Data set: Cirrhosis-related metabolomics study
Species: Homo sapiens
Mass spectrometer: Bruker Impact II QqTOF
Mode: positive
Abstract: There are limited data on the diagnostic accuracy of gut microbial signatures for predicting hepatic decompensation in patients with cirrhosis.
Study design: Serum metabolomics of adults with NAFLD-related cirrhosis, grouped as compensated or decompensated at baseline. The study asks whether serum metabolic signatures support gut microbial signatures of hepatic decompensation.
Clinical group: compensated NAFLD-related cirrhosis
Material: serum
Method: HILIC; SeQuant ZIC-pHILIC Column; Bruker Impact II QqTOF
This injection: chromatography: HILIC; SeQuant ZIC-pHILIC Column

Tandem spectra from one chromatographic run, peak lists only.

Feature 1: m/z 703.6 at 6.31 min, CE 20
703.6 ... 47
701.6 ... 12
185.1 ... 6
184.1 ... 100

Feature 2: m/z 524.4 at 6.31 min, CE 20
524.4 ... 85
522.4 ... 67
521.4 ... 4
506.4 ... 4
504.4 ... 4
185.1 ... 8
184.1 ... 100
105.1 ... 5
104.1 ... 76
86.1 ... 4

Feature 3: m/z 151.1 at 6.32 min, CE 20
71.1 ... 100

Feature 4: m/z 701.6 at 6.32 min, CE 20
701.6 ... 13
185.1 ... 4
184.1 ... 100

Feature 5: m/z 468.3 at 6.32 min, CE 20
468.3 ... 100
450.3 ... 5
285.2 ... 3
185.1 ... 4
184.1 ... 65
105.1 ... 4
104.1 ... 52

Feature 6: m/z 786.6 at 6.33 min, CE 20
786.6 ... 82
784.6 ... 67
783.6 ... 14
185.1 ... 4
184.1 ... 100

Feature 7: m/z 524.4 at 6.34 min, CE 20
524.4 ... 91
522.4 ... 64
521.4 ... 5
506.4 ... 5
504.4 ... 3
185.1 ... 6
184.1 ... 100
105.1 ... 5
104.1 ... 81
86.1 ... 5

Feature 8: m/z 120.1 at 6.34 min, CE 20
120.1 ... 100

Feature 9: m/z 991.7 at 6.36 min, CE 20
991.7 ... 100
989.7 ... 9
497.4 ... 5
496.3 ... 18

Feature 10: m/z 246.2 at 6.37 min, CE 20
246.2 ... 100

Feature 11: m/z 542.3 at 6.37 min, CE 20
542.3 ... 21
540.4 ... 11
526.3 ... 9
184.1 ... 100
104.1 ... 96

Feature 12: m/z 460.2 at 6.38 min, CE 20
103.0 ... 100
